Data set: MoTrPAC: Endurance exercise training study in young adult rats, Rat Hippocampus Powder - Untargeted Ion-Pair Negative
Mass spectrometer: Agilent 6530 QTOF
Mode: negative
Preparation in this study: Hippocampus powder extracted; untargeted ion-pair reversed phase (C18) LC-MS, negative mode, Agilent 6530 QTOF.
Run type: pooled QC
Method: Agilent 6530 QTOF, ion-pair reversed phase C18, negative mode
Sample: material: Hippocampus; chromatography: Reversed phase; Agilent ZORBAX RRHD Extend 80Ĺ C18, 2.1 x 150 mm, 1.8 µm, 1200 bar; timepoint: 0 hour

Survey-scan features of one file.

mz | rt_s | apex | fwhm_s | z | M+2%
255.133 | 89 | 1.1e3 | 8 | - | -
1092.203 | 89 | 9.1e2 | 13 | - | -
993.225 | 89 | 8.9e2 | 15 | - | -
868.179 | 89 | 7.6e2 | 11 | - | -
1156.224 | 89 | 7.4e2 | 10 | - | -
645.201 | 89 | 7.0e2 | 7 | - | -
641.103 | 89 | 6.7e2 | 9 | - | -
1007.101 | 89 | 6.7e2 | 10 | - | -
1009.197 | 89 | 6.0e2 | 9 | - | -
669.145 | 90 | 1.7e3 | 11 | - | -
1015.212 | 90 | 1.1e3 | 12 | - | -
953.099 | 90 | 7.4e2 | 11 | - | -
1114.181 | 90 | 7.3e2 | 13 | - | -
1172.195 | 90 | 7.0e2 | 11 | - | -
808.201 | 90 | 6.9e2 | 7 | - | -
1132.069 | 90 | 6.7e2 | 6 | - | -
215.033 | 90 | 6.4e2 | 14 | - | -
784.081 | 90 | 6.4e2 | 11 | - | -
1035.272 | 90 | 6.2e2 | 8 | - | -
852.210 | 91 | 1.6e3 | 12 | - | -
832.145 | 91 | 1.4e3 | 15 | - | -
685.112 | 91 | 9.4e2 | 8 | - | -
61.990 | 91 | 8.9e2 | 6 | - | -
1152.129 | 91 | 7.2e2 | 10 | - | -
118.931 | 91 | 6.4e2 | 7 | - | -
78.960 | 92 | 1.0e3 | 16 | - | -
1190.075 | 92 | 8.6e2 | 7 | - | -
931.116 | 92 | 8.5e2 | 13 | - | -
588.146 | 92 | 8.5e2 | 12 | - | -
459.045 | 92 | 8.2e2 | 11 | - | -
1134.248 | 92 | 7.9e2 | 12 | - | -
872.270 | 92 | 7.6e2 | 9 | - | -
989.134 | 92 | 7.5e2 | 7 | - | -
874.190 | 92 | 7.5e2 | 7 | - | -
625.137 | 92 | 6.8e2 | 10 | - | -
605.117 | 93 | 1.5e3 | 13 | - | -
464.097 | 93 | 1.4e3 | 16 | - | -
242.078 | 93 | 1.3e3 | 3 | - | -
486.079 | 93 | 1.1e3 | 15 | - | -
607.038 | 93 | 1.0e3 | 8 | - | -
1190.094 | 93 | 7.0e2 | 7 | - | -
1158.143 | 93 | 6.4e2 | 10 | - | -
1028.162 | 93 | 6.2e2 | 10 | - | -
826.129 | 93 | 6.0e2 | 10 | - | -
804.103 | 93 | 6.0e2 | 7 | - | -
140.012 | 94 | 2.1e3 | 16 | - | -
790.098 | 94 | 1.3e3 | 13 | - | -
649.080 | 94 | 1.3e3 | 14 | - | -
806.067 | 94 | 1.1e3 | 13 | - | -
973.163 | 94 | 9.6e2 | 13 | - | -
1136.162 | 94 | 8.3e2 | 10 | - | -
969.065 | 94 | 7.8e2 | 10 | - | -
1174.114 | 94 | 7.7e2 | 11 | - | -
1088.105 | 94 | 6.4e2 | 9 | - | -
670.147 | 94 | 6.4e2 | 10 | - | -
117.929 | 95 | 2.2e3 | 5 | - | -
281.031 | 95 | 1.8e3 | 13 | - | -
627.098 | 95 | 1.6e3 | 14 | - | -
768.120 | 95 | 1.4e3 | 6 | - | -
444.030 | 95 | 1.1e3 | 14 | - | -
995.146 | 95 | 8.1e2 | 15 | - | -
643.061 | 95 | 8.1e2 | 13 | - | -
1130.146 | 95 | 7.5e2 | 11 | - | -
665.044 | 95 | 6.5e2 | 7 | - | -
947.082 | 96 | 9.9e2 | 7 | - | -
991.043 | 96 | 9.0e2 | 4 | - | -
812.080 | 96 | 8.8e2 | 14 | - | -
909.138 | 96 | 8.4e2 | 5 | - | -
824.032 | 96 | 6.3e2 | 7 | - | -
243.063 | 97 | 1.3e3 | 16 | - | -
687.029 | 97 | 1.0e3 | 6 | - | -
114.935 | 97 | 9.1e2 | 18 | - | -
764.021 | 97 | 6.7e2 | 8 | - | -
785.995 | 100 | 8.9e2 | 5 | - | -
641.974 | 100 | 7.0e2 | 10 | - | -
562.989 | 102 | 7.7e2 | 9 | - | -
1062.017 | 102 | 6.7e2 | 20 | - | -
539.003 | 103 | 7.6e2 | 8 | - | -
483.989 | 104 | 9.0e2 | 18 | - | -
99.926 | 105 | 1.2e3 | 29 | - | -
148.044 | 106 | 1.4e3 | 9 | - | -
552.042 | 106 | 1.1e3 | 15 | - | -
955.972 | 106 | 1.1e3 | 18 | - | -
388.036 | 106 | 1.0e3 | 11 | - | -
495.038 | 106 | 8.3e2 | 5 | - | -
728.005 | 106 | 7.8e2 | 7 | - | -
583.966 | 106 | 7.2e2 | 18 | - | -
193.023 | 106 | 7.2e2 | 10 | - | -
319.077 | 107 | 1.3e3 | 8 | - | -
488.010 | 107 | 1.2e3 | 11 | - | -
687.987 | 107 | 9.2e2 | 9 | - | -
512.024 | 107 | 8.7e2 | 13 | - | -
546.023 | 107 | 8.6e2 | 20 | - | -
594.027 | 107 | 7.7e2 | 10 | - | -
665.966 | 107 | 7.3e2 | 14 | - | -
737.028 | 107 | 6.2e2 | 6 | - | -
570.016 | 108 | 1.6e3 | 7 | - | -
230.047 | 108 | 1.5e3 | 13 | - | -
559.068 | 108 | 1.3e3 | 10 | - | -
477.066 | 108 | 1.1e3 | 8 | - | -
